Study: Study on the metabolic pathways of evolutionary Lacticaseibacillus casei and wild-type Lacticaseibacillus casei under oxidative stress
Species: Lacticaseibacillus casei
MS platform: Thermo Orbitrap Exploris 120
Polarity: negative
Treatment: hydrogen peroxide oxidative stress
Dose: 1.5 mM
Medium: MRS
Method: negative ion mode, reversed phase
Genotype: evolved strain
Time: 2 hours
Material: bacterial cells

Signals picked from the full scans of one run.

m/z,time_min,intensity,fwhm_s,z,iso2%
730.2548,3.03,4.1e5,2,-,-
648.2738,3.03,3.2e6,3,1,9
321.1093,3.03,1.9e6,2,1,-
275.1038,3.03,1.5e6,2,1,-
585.2714,3.03,7.8e5,2,-,-
380.1461,3.03,4.8e5,2,-,-
471.1738,3.03,4.1e5,4,-,-
422.1568,3.04,1.5e6,2,1,-
893.3826,3.04,8.3e5,2,1,29
973.4479,3.04,5.3e5,3,1,-
751.8309,3.04,1.1e6,2,2,-
767.3701,3.04,5.5e5,2,-,-
500.2354,3.04,4.8e5,2,-,-
545.1296,3.04,4.2e5,2,1,-
851.4393,3.05,2.2e6,2,1,15
677.2902,3.05,1.5e6,4,1,-
734.3118,3.05,1.1e6,2,1,17
385.2092,3.05,6.7e5,3,-,-
484.2055,3.05,5.4e5,2,-,-
790.3385,3.05,4.5e5,3,1,-
341.1829,3.05,2.7e6,3,1,-
245.1144,3.05,1.8e6,2,1,-
754.2873,3.05,1.7e6,2,2,-
302.1722,3.05,9.4e5,2,-,-
762.3069,3.05,8.0e5,2,1,-
308.1383,3.05,6.3e5,2,-,-
930.4474,3.05,4.7e5,2,1,-
995.4448,3.05,4.6e5,3,1,-
145.0507,3.05,4.5e5,3,-,-
654.3105,3.05,4.4e5,2,-,-
654.1907,3.06,1.0e6,2,2,-
528.2796,3.06,5.6e5,2,-,-
335.1357,3.06,4.8e5,2,-,-
810.3656,3.06,4.7e5,2,1,-
830.3882,3.06,4.7e5,2,2,-
360.1413,3.06,4.5e5,4,-,-
434.2144,3.06,4.2e5,3,-,-
543.2423,3.06,1.4e6,3,1,-
691.2798,3.06,1.3e6,2,1,13
215.1038,3.06,1.1e6,2,-,-
596.3052,3.06,8.5e5,3,1,-
251.1038,3.06,8.1e5,2,-,-
315.1674,3.06,7.1e5,2,-,-
862.3701,3.06,4.7e5,4,-,-
613.2957,3.07,2.7e6,2,1,-
525.2682,3.07,1.8e6,3,1,-
628.2958,3.07,1.2e6,3,1,-
470.1907,3.07,9.5e5,2,-,-
681.3221,3.07,7.4e5,5,1,-
805.3871,3.07,6.9e5,2,-,-
573.2513,3.07,6.8e5,3,1,-
590.2498,3.07,5.4e5,2,-,-
594.2895,3.07,5.2e5,4,-,-
933.4469,3.07,4.4e5,2,1,-
399.1524,3.07,4.3e5,3,-,-
498.1371,3.07,4.1e5,3,2,-
552.2792,3.07,3.0e6,2,1,6
783.3459,3.07,1.8e6,2,2,-
559.2737,3.07,1.3e6,2,-,-
350.1357,3.07,1.2e6,2,1,-
715.3275,3.07,1.2e6,2,-,-
880.4187,3.07,7.9e5,2,1,-
421.1848,3.07,6.0e5,2,-,-
439.2201,3.07,4.8e5,2,-,-
559.2382,3.07,4.3e5,2,-,-
298.1410,3.08,1.2e6,2,-,-
631.1883,3.08,8.4e5,3,2,-
917.3719,3.08,7.8e5,2,2,-
835.3991,3.08,6.5e5,3,1,-
740.3602,3.08,5.8e5,3,1,-
83.0251,3.08,5.7e5,2,-,-
569.6840,3.08,5.6e5,4,2,-
401.1121,3.08,5.2e5,3,-,-
793.3873,3.08,4.4e5,3,-,-
278.1148,3.08,2.6e6,2,1,-
346.1619,3.08,2.3e6,4,1,-
344.1826,3.08,2.2e6,2,-,-
470.2257,3.08,2.0e6,3,1,-
513.2318,3.08,1.9e6,3,1,-
499.2524,3.08,1.7e6,3,1,-
728.3229,3.08,1.7e6,3,-,-
598.2844,3.08,1.3e6,3,1,-
676.3071,3.08,1.2e6,3,-,-
341.1467,3.08,1.1e6,4,-,-
443.2266,3.08,9.1e5,1,-,-
292.1304,3.08,8.5e5,2,-,-
343.1297,3.08,7.8e5,2,-,-
843.3694,3.08,6.8e5,2,2,-
456.2465,3.08,4.5e5,2,-,-
383.1458,3.08,4.2e5,4,-,-
517.2271,3.09,2.9e6,4,1,7
729.3036,3.09,1.7e6,2,1,-
281.0814,3.09,1.5e6,2,-,-
780.3199,3.09,1.5e6,2,2,-
853.3700,3.09,1.3e6,3,1,-
180.0667,3.09,8.5e5,2,-,-
778.3753,3.09,7.0e5,2,1,-
223.0725,3.09,7.0e5,2,-,-
977.4348,3.09,6.8e5,2,1,-
400.2203,3.09,4.8e5,3,-,-
